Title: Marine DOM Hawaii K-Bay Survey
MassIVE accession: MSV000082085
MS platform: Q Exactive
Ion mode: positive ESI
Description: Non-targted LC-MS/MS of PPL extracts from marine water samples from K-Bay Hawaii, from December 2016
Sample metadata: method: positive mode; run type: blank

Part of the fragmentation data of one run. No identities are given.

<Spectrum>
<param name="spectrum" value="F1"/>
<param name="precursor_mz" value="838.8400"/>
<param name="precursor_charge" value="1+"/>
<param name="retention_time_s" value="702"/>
<masses>87.0441 90.9766 117.0913 158.9641 226.9516 227.9559 294.9395 362.9265 430.9140</masses>
<heights>11 25 5 43 100 4 5 26 21</heights>
</Spectrum>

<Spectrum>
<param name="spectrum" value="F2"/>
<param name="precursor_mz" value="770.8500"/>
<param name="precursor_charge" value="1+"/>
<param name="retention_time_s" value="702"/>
<masses>90.9767 158.9641 210.1853 226.9516 227.2117 227.9544 294.9379 362.9263 430.9128</masses>
<heights>37 49 16 100 4 4 5 24 14</heights>
</Spectrum>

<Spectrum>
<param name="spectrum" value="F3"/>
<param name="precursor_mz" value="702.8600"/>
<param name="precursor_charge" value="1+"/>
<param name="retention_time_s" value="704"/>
<masses>87.0441 90.9766 158.9641 226.9515 227.9543 294.9377 362.9266 430.9137</masses>
<heights>3 37 49 100 4 5 22 6</heights>
</Spectrum>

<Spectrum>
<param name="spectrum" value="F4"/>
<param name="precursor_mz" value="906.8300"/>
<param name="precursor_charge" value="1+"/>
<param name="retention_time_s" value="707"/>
<masses>90.9766 91.0573 158.9641 167.0553 226.9516 227.9553 294.9376 355.0696 359.0276 362.9263 430.9135 498.8991</masses>
<heights>30 5 35 4 100 5 3 4 5 23 24 4</heights>
</Spectrum>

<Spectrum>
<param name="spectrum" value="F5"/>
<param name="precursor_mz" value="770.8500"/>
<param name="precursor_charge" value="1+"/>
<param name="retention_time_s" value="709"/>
<masses>90.9766 158.9641 210.1846 226.9515 227.9548 294.9371 362.9262 430.9135</masses>
<heights>33 45 4 100 4 4 20 13</heights>
</Spectrum>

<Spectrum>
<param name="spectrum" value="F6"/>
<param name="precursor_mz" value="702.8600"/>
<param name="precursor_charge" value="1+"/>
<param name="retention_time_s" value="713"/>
<masses>90.9766 158.9642 226.9516 227.9556 294.9377 362.9265 430.9128 669.4266 669.9296</masses>
<heights>33 47 100 5 6 19 5 4 3</heights>
</Spectrum>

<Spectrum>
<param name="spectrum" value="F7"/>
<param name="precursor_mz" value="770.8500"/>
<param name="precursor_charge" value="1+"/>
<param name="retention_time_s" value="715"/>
<masses>90.9766 158.9641 226.9516 227.9553 294.9383 362.9263 430.9130</masses>
<heights>35 51 100 3 4 23 12</heights>
</Spectrum>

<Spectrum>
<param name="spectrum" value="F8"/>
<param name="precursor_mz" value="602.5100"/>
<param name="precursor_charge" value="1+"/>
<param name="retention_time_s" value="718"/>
<masses>87.9348 94.1266 140.1712 216.7498 320.2544 377.8041 410.0259 483.3646 602.5173</masses>
<heights>3 3 3 4 29 4 4 20 100</heights>
</Spectrum>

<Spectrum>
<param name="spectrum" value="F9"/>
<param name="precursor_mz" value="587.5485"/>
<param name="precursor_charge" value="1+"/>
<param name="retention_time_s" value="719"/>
<masses>80.9481 81.0313 87.0441 90.9768 158.9641 162.9973 216.9213 283.2642 313.2359 536.3624 565.3819 565.8848 587.5488</masses>
<heights>1 1 6 1 1 1 1 1 1 1 2 1 100</heights>
</Spectrum>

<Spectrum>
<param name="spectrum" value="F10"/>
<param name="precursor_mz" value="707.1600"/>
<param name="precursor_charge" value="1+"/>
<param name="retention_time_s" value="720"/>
<masses>90.9769 116.0534 162.9980 199.2254 226.9508 298.9725 334.7499 347.7168 495.2647 496.2716 607.3918 691.4927 703.2649 707.1685</masses>
<heights>6 4 23 4 9 16 4 4 20 5 9 4 4 100</heights>
</Spectrum>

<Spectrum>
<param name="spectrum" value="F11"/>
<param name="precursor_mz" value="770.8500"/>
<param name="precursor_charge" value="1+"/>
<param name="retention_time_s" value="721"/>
<masses>90.9766 158.9641 226.9515 227.9549 294.9380 362.9261 430.9131</masses>
<heights>33 44 100 4 5 24 12</heights>
</Spectrum>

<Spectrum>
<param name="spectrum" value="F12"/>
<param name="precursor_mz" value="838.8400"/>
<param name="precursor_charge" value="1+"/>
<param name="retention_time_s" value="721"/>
<masses>87.0441 90.9766 158.9641 226.9516 227.9553 294.9381 362.9266 430.9137 498.8999</masses>
<heights>6 30 45 100 3 7 25 23 3</heights>
</Spectrum>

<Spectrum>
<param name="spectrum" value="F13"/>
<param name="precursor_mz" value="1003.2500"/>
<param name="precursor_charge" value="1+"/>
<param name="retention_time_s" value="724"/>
<masses>90.9766 91.0573 158.9640 167.0549 226.9517 287.0051 299.0605 300.0598 357.0698 358.0667 359.0274 361.0274 640.8375 1003.2430</masses>
<heights>11 17 5 5 12 4 4 3 6 5 3 4 4 100</heights>
</Spectrum>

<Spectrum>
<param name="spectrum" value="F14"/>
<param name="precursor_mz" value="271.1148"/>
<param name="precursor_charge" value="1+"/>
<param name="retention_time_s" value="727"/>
<masses>80.9834 85.9142 90.9763 124.0871 128.9982 135.0028 148.0873 160.8857 162.9976 230.1399 231.1236 254.2468 271.1148</masses>
<heights>2 2 2 4 2 56 3 2 14 39 16 14 100</heights>
</Spectrum>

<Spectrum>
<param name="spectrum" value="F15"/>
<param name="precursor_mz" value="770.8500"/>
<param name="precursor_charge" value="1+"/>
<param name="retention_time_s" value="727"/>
<masses>90.9766 158.9641 226.9516 227.9548 294.9374 362.9263 430.9134</masses>
<heights>32 48 100 4 5 25 11</heights>
</Spectrum>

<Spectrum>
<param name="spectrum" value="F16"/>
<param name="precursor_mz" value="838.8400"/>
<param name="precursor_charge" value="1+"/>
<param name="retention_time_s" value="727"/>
<masses>87.0442 90.9766 158.9641 226.9516 227.9551 294.9389 362.9264 430.9136</masses>
<heights>4 29 42 100 4 5 30 23</heights>
</Spectrum>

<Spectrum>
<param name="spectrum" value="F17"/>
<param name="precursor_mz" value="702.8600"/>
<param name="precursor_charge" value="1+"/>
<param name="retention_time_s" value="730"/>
<masses>90.9766 158.9641 226.9515 227.9543 294.9383 362.9262 430.9137</masses>
<heights>37 48 100 3 5 20 5</heights>
</Spectrum>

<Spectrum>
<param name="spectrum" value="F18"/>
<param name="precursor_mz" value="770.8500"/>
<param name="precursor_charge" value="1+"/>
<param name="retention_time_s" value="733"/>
<masses>90.9766 158.9642 226.9516 227.9554 294.9380 362.9265 430.9136</masses>
<heights>33 50 100 4 5 23 11</heights>
</Spectrum>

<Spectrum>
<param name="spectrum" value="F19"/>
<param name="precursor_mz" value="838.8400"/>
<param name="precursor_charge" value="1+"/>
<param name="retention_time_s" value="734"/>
<masses>87.0442 90.9766 158.9642 226.9516 227.9550 294.9381 362.9264 430.9139</masses>
<heights>5 30 44 100 4 6 23 20</heights>
</Spectrum>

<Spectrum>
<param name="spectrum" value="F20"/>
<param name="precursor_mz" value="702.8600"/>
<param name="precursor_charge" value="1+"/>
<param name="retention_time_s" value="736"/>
<masses>90.9766 158.9641 226.9516 227.9552 294.9382 362.9262 430.9130</masses>
<heights>36 48 100 4 6 21 6</heights>
</Spectrum>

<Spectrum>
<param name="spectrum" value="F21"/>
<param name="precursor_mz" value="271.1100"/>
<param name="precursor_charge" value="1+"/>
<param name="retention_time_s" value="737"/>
<masses>100.0756 100.9714 124.0868 135.0028 136.0061 148.0867 149.0711 162.9201 162.9977 189.1144 230.1402 231.1227 254.2470</masses>
<heights>4 3 7 100 4 6 8 3 35 6 86 26 7</heights>
</Spectrum>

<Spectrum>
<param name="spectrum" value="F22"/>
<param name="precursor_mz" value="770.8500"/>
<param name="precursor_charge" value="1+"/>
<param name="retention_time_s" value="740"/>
<masses>90.9766 158.9641 226.9516 227.9549 294.9379 362.9265 430.9138</masses>
<heights>37 46 100 4 4 24 13</heights>
</Spectrum>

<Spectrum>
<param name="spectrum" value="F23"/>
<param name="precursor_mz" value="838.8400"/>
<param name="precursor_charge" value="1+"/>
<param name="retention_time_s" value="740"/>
<masses>87.0443 90.9766 158.9642 226.9516 227.9547 294.9381 362.9261 430.9137 498.9020</masses>
<heights>4 28 39 100 4 6 30 22 3</heights>
</Spectrum>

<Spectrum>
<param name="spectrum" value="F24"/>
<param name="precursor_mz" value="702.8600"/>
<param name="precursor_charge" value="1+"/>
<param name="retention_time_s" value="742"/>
<masses>90.9767 158.9642 226.9516 227.9550 294.9378 362.9266 430.9129</masses>
<heights>42 51 100 5 6 20 6</heights>
</Spectrum>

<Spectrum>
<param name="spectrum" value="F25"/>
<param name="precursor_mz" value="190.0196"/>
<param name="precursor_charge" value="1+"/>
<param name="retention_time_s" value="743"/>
<masses>84.0445 87.9770 104.0083 105.0036 107.0604 107.9666 108.9040 109.0760 125.0709 148.0870 149.0706 149.0822 150.1023 173.0825</masses>
<heights>8 73 100 35 16 14 8 4 16 13 5 19 8 11</heights>
</Spectrum>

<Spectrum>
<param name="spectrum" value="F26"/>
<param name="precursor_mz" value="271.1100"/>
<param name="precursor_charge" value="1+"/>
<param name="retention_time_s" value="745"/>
<masses>124.0868 135.0027 148.0869 149.0709 162.9981 189.1130 225.1093 230.1403 230.9851 231.1240 254.2472</masses>
<heights>6 100 15 6 25 5 5 85 5 31 15</heights>
</Spectrum>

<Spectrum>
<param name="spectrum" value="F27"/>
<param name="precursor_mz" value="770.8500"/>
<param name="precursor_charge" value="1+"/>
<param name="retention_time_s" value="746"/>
<masses>90.9766 158.9642 226.9516 227.9551 294.9376 362.9265 430.9131</masses>
<heights>33 43 100 5 5 22 10</heights>
</Spectrum>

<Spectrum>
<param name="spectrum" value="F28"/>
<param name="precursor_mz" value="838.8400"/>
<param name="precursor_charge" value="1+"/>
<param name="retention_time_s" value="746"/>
<masses>87.0441 90.9766 158.9641 226.9516 227.9549 294.9376 362.9262 430.9141</masses>
<heights>3 28 42 100 5 6 26 19</heights>
</Spectrum>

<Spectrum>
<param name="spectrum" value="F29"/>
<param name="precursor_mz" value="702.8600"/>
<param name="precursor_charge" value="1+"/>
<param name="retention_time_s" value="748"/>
<masses>90.9767 158.9642 226.9516 227.9548 294.9382 362.9266 430.9140</masses>
<heights>38 48 100 4 5 22 6</heights>
</Spectrum>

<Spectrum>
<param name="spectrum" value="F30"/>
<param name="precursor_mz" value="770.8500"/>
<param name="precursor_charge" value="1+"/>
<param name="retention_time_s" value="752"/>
<masses>90.9766 158.9642 226.9516 227.9549 294.9382 362.9265 430.9142</masses>
<heights>35 49 100 4 5 25 11</heights>
</Spectrum>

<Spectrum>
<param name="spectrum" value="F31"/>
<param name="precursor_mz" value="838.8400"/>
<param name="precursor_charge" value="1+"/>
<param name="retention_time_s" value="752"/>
<masses>87.0442 90.9766 158.9641 226.9516 227.9554 294.9385 362.9263 430.9137</masses>
<heights>3 24 39 100 5 6 25 23</heights>
</Spectrum>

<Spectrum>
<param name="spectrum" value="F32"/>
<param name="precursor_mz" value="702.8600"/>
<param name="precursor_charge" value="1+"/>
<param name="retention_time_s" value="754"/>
<masses>87.0442 90.9766 158.9641 226.9516 227.9555 294.9384 362.9265 430.9130</masses>
<heights>3 36 48 100 4 5 21 5</heights>
</Spectrum>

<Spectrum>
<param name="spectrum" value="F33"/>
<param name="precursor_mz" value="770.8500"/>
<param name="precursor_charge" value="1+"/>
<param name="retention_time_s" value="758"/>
<masses>90.9767 158.9642 226.9517 227.9550 294.9380 362.9264 430.9142</masses>
<heights>34 43 100 4 4 24 11</heights>
</Spectrum>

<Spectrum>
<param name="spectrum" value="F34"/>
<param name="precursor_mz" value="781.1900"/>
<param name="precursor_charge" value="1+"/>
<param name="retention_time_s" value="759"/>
<masses>87.0441 116.1494 131.8325 158.9639 168.9987 170.0296 340.8754 781.1876</masses>
<heights>33 4 3 5 3 6 5 100</heights>
</Spectrum>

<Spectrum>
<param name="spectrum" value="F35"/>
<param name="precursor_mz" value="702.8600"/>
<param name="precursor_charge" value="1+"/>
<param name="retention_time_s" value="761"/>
<masses>87.0441 90.9767 158.9642 226.9516 227.9550 294.9381 362.9264 430.9133</masses>
<heights>4 38 49 100 4 5 21 6</heights>
</Spectrum>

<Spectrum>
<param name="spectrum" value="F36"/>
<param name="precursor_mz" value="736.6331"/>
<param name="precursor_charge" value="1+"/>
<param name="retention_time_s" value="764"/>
<masses>90.9768 107.9669 158.9640 226.9516 243.9418 362.9241 430.9160 455.3608 456.3638 457.3764 458.3791 538.6134 736.6333</masses>
<heights>7 2 8 15 4 1 1 25 7 26 9 1 100</heights>
</Spectrum>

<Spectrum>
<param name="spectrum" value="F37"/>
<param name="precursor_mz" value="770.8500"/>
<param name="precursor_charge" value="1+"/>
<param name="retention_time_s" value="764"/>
<masses>90.9766 158.9641 226.9516 227.9553 294.9373 362.9263 430.9135</masses>
<heights>34 44 100 4 4 22 12</heights>
</Spectrum>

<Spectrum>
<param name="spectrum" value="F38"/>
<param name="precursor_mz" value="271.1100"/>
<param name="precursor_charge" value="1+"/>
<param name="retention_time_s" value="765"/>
<masses>95.0041 124.0867 135.0029 136.0059 148.0872 149.0707 162.9978 230.1403 231.1245 254.2478</masses>
<heights>3 7 100 6 5 5 19 69 24 15</heights>
</Spectrum>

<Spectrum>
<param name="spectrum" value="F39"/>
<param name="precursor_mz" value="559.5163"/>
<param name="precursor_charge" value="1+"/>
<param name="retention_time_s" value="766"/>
<masses>82.9450 90.9765 135.0028 158.9646 226.9518 357.1469 519.2607 559.5170</masses>
<heights>1 1 1 1 2 2 29 100</heights>
</Spectrum>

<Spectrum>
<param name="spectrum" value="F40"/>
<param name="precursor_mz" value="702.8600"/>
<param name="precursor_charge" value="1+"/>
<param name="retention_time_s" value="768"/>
<masses>87.0442 90.9766 158.9641 226.9516 227.9548 294.9381 362.9264 430.9131</masses>
<heights>6 40 52 100 4 6 20 7</heights>
</Spectrum>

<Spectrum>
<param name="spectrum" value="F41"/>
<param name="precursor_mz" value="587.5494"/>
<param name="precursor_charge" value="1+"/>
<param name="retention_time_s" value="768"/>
<masses>80.9480 90.9765 158.9643 162.9981 216.9230 226.9518 385.1754 519.2604 520.2643 587.5484</masses>
<heights>3 4 3 3 3 3 1 27 17 100</heights>
</Spectrum>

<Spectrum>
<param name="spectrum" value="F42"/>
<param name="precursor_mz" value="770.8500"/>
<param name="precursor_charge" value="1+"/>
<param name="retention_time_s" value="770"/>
<masses>90.9766 158.9641 226.9515 227.9553 294.9386 362.9263 430.9136</masses>
<heights>34 48 100 5 4 23 13</heights>
</Spectrum>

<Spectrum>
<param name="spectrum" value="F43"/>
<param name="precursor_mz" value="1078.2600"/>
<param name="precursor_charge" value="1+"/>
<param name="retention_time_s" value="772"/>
<masses>90.9768 122.1174 158.9639 226.9521 316.9570 377.9181 556.5675 913.8881 999.5749 1078.2625</masses>
<heights>39 8 34 49 8 8 9 10 9 100</heights>
</Spectrum>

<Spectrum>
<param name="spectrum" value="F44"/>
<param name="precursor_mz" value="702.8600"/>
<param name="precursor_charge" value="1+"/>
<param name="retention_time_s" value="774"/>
<masses>87.0442 90.9767 158.9641 226.9516 227.9549 294.9385 362.9263 430.9139</masses>
<heights>6 43 52 100 4 4 18 6</heights>
</Spectrum>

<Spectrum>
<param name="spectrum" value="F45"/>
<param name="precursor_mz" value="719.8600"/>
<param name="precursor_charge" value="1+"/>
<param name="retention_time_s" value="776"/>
<masses>87.0441 90.9767 107.9668 158.9642 175.9540 226.9516 243.9420 311.9284 362.9270 379.9170 447.9021</masses>
<heights>6 40 23 52 5 100 34 6 12 12 7</heights>
</Spectrum>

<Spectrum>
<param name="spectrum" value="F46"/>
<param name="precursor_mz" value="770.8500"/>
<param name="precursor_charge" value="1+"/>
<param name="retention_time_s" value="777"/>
<masses>90.9767 158.9641 226.9516 227.9546 294.9383 362.9264 430.9137</masses>
<heights>36 46 100 4 5 25 12</heights>
</Spectrum>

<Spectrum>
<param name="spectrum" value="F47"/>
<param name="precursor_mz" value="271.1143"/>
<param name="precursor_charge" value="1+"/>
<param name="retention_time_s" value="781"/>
<masses>90.9768 124.0868 135.0028 136.0066 148.0866 162.9980 225.1091 230.1401 231.1241 254.2480 271.1147</masses>
<heights>3 6 56 2 5 12 2 38 14 12 100</heights>
</Spectrum>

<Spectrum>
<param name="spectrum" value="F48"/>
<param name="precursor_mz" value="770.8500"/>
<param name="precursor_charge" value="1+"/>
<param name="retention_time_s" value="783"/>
<masses>90.9765 107.9666 158.9642 226.9514 227.9563 243.9415 294.9380 362.9264 430.9120</masses>
<heights>36 8 47 100 4 5 4 23 9</heights>
</Spectrum>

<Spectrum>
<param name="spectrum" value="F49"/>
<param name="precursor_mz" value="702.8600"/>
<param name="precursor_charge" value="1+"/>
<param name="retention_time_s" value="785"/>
<masses>90.9766 158.9641 226.9516 227.9549 294.9382 362.9263 430.9134</masses>
<heights>33 42 100 4 6 22 6</heights>
</Spectrum>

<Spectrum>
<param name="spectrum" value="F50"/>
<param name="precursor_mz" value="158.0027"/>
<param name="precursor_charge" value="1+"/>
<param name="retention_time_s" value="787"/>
<masses>78.9971 97.0075 106.9918 125.0024 128.9505 148.0183</masses>
<heights>11 40 46 100 3 4</heights>
</Spectrum>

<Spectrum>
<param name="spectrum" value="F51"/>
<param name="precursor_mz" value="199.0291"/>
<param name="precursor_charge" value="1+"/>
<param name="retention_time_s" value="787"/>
<masses>78.9971 97.0076 106.9919 125.0024 128.9506 135.9453 146.9612 148.0184 153.9559 158.0028 158.9613 176.0133</masses>
<heights>4 17 45 100 14 5 10 4 4 45 4 27</heights>
</Spectrum>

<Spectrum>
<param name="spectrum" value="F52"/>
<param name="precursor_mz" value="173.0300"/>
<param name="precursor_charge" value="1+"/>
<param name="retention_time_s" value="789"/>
<masses>99.0032 122.0191 132.0034 150.0141 151.0179 173.0300</masses>
<heights>13 66 22 100 4 4</heights>
</Spectrum>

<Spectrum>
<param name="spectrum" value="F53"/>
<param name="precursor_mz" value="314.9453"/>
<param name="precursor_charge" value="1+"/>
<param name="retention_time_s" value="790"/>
<masses>84.9597 194.9110 210.9505 212.9218 224.9212 228.9609 232.9276 242.9319 250.9008 250.9386 251.9165 268.9113 269.9079 292.9189</masses>
<heights>43 23 100 18 20 51 17 10 36 14 19 67 11 11</heights>
</Spectrum>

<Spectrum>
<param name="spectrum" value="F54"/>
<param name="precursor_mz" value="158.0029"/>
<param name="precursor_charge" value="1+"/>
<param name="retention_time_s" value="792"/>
<masses>78.9971 97.0075 106.9918 125.0024 128.9505 135.9451 146.9611 153.9557</masses>
<heights>11 41 47 100 9 5 6 3</heights>
</Spectrum>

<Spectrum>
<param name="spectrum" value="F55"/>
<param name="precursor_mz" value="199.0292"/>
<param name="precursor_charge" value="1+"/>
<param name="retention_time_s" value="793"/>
<masses>78.9971 88.9684 97.0075 106.9918 125.0024 125.9608 128.9505 135.9452 146.9612 153.9558 158.0028 158.9612 176.0132 176.9701</masses>
<heights>5 6 16 45 100 4 37 14 28 9 47 13 30 5</heights>
</Spectrum>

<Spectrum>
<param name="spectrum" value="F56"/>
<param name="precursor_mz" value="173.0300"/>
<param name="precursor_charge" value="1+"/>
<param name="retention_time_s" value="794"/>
<masses>99.0032 122.0192 132.0035 150.0141 151.0179 173.0300</masses>
<heights>11 60 20 100 4 3</heights>
</Spectrum>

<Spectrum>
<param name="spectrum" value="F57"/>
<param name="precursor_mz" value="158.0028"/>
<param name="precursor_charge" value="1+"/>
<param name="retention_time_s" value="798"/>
<masses>78.9971 90.9476 97.0075 106.9919 125.0024 125.9608 128.9505 135.9452 146.9612 153.9558</masses>
<heights>10 3 40 46 100 3 15 7 9 5</heights>
</Spectrum>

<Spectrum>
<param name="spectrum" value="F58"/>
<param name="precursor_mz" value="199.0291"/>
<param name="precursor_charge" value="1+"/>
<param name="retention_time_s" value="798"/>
<masses>88.9684 97.0076 106.9919 107.9503 125.0025 125.9609 128.9506 135.9453 146.9612 153.9559 158.0029 158.9612 176.0133 176.9699</masses>
<heights>9 16 45 5 100 7 59 21 43 15 47 20 29 8</heights>
</Spectrum>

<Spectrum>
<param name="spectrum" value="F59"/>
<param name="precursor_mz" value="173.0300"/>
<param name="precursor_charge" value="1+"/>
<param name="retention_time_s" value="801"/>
<masses>99.0033 122.0192 132.0036 148.9771 150.0142 151.0179</masses>
<heights>12 62 20 4 100 5</heights>
</Spectrum>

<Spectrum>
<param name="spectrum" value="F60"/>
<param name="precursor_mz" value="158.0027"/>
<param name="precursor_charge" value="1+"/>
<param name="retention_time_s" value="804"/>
<masses>78.9971 88.9684 90.9476 97.0075 106.9918 107.9503 125.0024 125.9608 128.9505 135.9452 146.9611 153.9557</masses>
<heights>10 3 4 41 45 3 100 4 19 9 14 8</heights>
</Spectrum>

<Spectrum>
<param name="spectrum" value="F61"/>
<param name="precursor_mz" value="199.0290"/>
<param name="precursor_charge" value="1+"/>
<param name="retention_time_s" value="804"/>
<masses>88.9684 97.0075 106.9919 107.9503 125.0024 125.9608 128.9506 135.9452 146.9612 153.9558 158.0028 158.9612 176.0132 176.9719</masses>
<heights>12 15 43 6 100 10 76 27 58 20 46 27 29 10</heights>
</Spectrum>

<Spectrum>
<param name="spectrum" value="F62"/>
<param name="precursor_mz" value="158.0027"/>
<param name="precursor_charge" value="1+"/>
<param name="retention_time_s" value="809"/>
<masses>78.9971 88.9684 90.9476 97.0075 106.9918 107.9503 125.0023 125.9607 128.9505 135.9451 146.9611 153.9557</masses>
<heights>10 4 5 40 43 3 100 5 21 11 16 9</heights>
</Spectrum>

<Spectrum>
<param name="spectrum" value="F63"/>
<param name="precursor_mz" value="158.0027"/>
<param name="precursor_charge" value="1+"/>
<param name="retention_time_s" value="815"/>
<masses>78.9971 90.9476 97.0075 106.9918 107.9503 125.0024 125.9608 128.9505 135.9452 146.9612 153.9558</masses>
<heights>9 4 40 42 3 100 5 20 10 14 7</heights>
</Spectrum>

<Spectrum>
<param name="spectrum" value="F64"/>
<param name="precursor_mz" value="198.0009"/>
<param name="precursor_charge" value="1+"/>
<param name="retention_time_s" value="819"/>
<masses>78.9971 97.0076 106.9919 125.0025 126.9554 156.9753 158.0029 174.9849 175.9841 176.0132 198.0007</masses>
<heights>3 13 44 100 3 4 51 73 4 33 26</heights>
</Spectrum>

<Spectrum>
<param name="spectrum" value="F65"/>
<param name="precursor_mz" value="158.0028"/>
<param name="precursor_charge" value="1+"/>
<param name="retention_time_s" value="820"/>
<masses>78.9972 88.9684 90.9476 97.0076 106.9919 125.0024 125.9608 128.9505 135.9452 146.9612 153.9558</masses>
<heights>9 3 4 40 42 100 4 18 9 14 8</heights>
</Spectrum>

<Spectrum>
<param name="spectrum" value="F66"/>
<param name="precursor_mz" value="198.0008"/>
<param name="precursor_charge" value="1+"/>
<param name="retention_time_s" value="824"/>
<masses>78.9971 97.0076 106.9919 125.0025 126.9553 156.9750 158.0029 174.9849 175.9839 176.0132 179.9902 198.0007</masses>
<heights>3 14 42 96 3 6 48 100 6 31 3 39</heights>
</Spectrum>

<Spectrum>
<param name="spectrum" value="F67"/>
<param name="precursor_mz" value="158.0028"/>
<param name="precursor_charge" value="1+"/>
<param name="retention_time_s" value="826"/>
<masses>78.9972 90.9477 97.0076 106.9919 125.0025 125.9608 128.9506 135.9453 146.9613 153.9559</masses>
<heights>8 4 38 41 100 4 18 9 14 7</heights>
</Spectrum>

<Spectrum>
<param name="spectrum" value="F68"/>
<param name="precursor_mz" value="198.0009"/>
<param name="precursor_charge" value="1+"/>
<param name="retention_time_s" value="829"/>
<masses>97.0076 106.9919 125.0025 156.9748 158.0029 174.9849 175.9840 176.0132 179.9900 198.0008</masses>
<heights>10 31 68 7 36 100 6 22 3 36</heights>
</Spectrum>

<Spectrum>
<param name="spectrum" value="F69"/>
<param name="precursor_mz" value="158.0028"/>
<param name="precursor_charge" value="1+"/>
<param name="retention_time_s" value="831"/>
<masses>78.9971 88.9684 90.9476 97.0076 106.9919 125.0024 125.9609 128.9506 135.9452 146.9612 153.9558</masses>
<heights>9 3 4 39 41 100 4 19 9 14 7</heights>
</Spectrum>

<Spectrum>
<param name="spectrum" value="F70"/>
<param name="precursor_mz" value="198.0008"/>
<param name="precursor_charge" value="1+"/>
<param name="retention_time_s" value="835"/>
<masses>97.0076 106.9919 125.0025 156.9747 158.0029 174.9849 175.9840 176.0132 179.9903 198.0007</masses>
<heights>8 23 55 7 28 100 6 17 4 36</heights>
</Spectrum>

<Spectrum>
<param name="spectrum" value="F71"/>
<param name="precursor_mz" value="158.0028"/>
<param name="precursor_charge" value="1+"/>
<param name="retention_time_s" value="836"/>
<masses>78.9971 90.9476 97.0075 106.9918 125.0024 125.9608 128.9505 135.9452 146.9612 153.9558</masses>
<heights>9 4 39 41 100 5 18 9 14 8</heights>
</Spectrum>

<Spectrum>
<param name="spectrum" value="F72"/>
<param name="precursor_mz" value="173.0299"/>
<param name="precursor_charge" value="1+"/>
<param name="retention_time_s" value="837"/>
<masses>97.0078 99.0032 122.0192 132.0035 148.9773 149.9805 150.0142 151.0179</masses>
<heights>3 11 56 20 4 4 100 5</heights>
</Spectrum>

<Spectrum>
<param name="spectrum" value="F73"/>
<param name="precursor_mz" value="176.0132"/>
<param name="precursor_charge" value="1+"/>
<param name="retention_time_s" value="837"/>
<masses>78.9972 88.9685 97.0076 106.9919 125.0024 125.9609 128.9506 135.9453 146.9612 148.0184 153.9558 158.0029 158.9611 176.0133</masses>
<heights>5 6 22 41 100 5 30 13 22 4 10 24 4 16</heights>
</Spectrum>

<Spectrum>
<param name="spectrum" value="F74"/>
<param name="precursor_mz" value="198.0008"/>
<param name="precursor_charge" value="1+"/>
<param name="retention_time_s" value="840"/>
<masses>97.0076 106.9919 125.0025 156.9747 158.0029 174.9849 175.9841 176.0131 179.9902 198.0007</masses>
<heights>6 21 47 7 23 100 6 16 4 37</heights>
</Spectrum>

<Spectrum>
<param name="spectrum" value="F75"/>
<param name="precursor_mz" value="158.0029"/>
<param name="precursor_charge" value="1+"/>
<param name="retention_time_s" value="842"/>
<masses>78.9971 88.9684 90.9476 97.0075 106.9918 125.0024 125.9608 128.9505 135.9452 146.9611 153.9557</masses>
<heights>9 3 4 39 42 100 4 17 9 14 7</heights>
</Spectrum>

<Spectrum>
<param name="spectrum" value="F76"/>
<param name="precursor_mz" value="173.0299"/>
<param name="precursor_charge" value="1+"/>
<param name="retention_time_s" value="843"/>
<masses>99.0033 122.0192 132.0035 148.9771 150.0142 151.0182</masses>
<heights>9 56 18 4 100 4</heights>
</Spectrum>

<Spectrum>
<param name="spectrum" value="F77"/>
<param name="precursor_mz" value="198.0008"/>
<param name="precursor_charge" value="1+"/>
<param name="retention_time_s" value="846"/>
<masses>97.0076 106.9919 125.0025 156.9746 158.0029 174.9849 175.9840 176.0131 179.9901 198.0008</masses>
<heights>6 19 43 6 22 100 6 15 4 35</heights>
</Spectrum>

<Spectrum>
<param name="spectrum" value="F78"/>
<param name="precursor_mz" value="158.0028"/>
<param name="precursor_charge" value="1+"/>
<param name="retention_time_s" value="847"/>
<masses>78.9971 88.9684 90.9476 97.0075 106.9918 125.0024 125.9608 128.9505 135.9452 146.9612 153.9557</masses>
<heights>9 3 4 40 40 100 4 16 9 13 7</heights>
</Spectrum>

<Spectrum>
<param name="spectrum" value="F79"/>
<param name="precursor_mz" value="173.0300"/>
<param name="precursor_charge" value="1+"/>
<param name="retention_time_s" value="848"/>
<masses>99.0033 122.0192 132.0035 148.9769 149.9808 150.0142 151.0177</masses>
<heights>10 62 20 5 3 100 5</heights>
</Spectrum>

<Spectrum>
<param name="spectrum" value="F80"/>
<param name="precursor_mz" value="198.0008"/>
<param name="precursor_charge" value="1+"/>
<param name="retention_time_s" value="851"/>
<masses>97.0076 106.9919 125.0025 156.9746 158.0029 174.9850 175.9841 176.0132 179.9903 198.0008</masses>
<heights>7 18 42 7 21 100 6 13 4 36</heights>
</Spectrum>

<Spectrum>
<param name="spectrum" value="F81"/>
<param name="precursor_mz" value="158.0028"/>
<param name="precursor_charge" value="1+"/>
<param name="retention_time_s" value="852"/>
<masses>78.9971 90.9476 97.0076 106.9919 125.0024 125.9608 128.9505 135.9452 146.9612 153.9558</masses>
<heights>9 4 39 41 100 4 16 8 13 6</heights>
</Spectrum>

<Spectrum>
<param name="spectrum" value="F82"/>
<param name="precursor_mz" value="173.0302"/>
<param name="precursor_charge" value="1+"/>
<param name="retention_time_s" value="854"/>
<masses>99.0033 122.0193 132.0036 148.9772 150.0143 151.0181</masses>
<heights>10 58 18 4 100 5</heights>
</Spectrum>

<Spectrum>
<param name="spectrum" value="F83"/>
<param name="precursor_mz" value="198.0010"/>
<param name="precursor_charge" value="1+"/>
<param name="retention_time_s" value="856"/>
<masses>97.0076 106.9920 125.0026 156.9747 158.0030 174.9850 175.9843 176.0133 179.9901 198.0009</masses>
<heights>7 21 47 6 23 100 7 15 4 36</heights>
</Spectrum>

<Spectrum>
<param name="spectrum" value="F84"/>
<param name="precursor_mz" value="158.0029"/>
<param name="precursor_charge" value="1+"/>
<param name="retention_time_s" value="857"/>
<masses>78.9972 90.9477 97.0077 106.9920 125.0025 125.9610 128.9507 135.9453 146.9613 153.9559</masses>
<heights>9 3 40 41 100 4 15 8 12 6</heights>
</Spectrum>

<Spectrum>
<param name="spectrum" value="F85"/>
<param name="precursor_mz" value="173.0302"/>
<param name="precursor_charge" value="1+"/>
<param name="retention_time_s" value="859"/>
<masses>99.0033 122.0193 132.0037 148.9772 150.0143 151.0184</masses>
<heights>12 59 19 3 100 4</heights>
</Spectrum>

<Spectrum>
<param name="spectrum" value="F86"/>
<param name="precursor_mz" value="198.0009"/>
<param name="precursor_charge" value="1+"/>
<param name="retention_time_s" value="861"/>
<masses>97.0077 106.9920 125.0026 156.9745 158.0030 174.9850 175.9843 176.0133 179.9904 198.0009</masses>
<heights>6 21 50 6 26 100 6 16 4 35</heights>
</Spectrum>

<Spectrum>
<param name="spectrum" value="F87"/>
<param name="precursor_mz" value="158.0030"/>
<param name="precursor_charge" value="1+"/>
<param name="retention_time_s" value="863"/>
<masses>78.9972 90.9477 97.0076 106.9920 125.0025 125.9609 128.9507 135.9453 146.9613 153.9559</masses>
<heights>8 3 40 41 100 3 14 7 11 5</heights>
</Spectrum>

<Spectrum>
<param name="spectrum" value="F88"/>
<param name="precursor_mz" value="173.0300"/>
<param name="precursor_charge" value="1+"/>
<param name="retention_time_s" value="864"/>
<masses>99.0033 122.0193 132.0036 150.0143 151.0182</masses>
<heights>10 56 18 100 4</heights>
</Spectrum>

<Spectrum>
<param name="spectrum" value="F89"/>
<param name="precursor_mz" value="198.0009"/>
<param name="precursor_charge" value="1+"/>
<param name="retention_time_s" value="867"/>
<masses>97.0076 106.9920 125.0026 156.9747 158.0030 174.9850 175.9843 176.0132 179.9903 198.0009</masses>
<heights>8 27 62 7 30 100 6 19 3 38</heights>
</Spectrum>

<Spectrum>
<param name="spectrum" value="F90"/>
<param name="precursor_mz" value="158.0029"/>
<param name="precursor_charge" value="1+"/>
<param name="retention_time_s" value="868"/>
<masses>78.9972 97.0076 106.9919 125.0025 125.9609 128.9506 135.9453 146.9613 153.9559</masses>
<heights>9 40 42 100 3 13 7 10 5</heights>
</Spectrum>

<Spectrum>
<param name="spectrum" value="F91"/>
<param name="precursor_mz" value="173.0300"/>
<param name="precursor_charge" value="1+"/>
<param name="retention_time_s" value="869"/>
<masses>99.0033 122.0193 132.0036 150.0143 151.0180</masses>
<heights>12 59 18 100 4</heights>
</Spectrum>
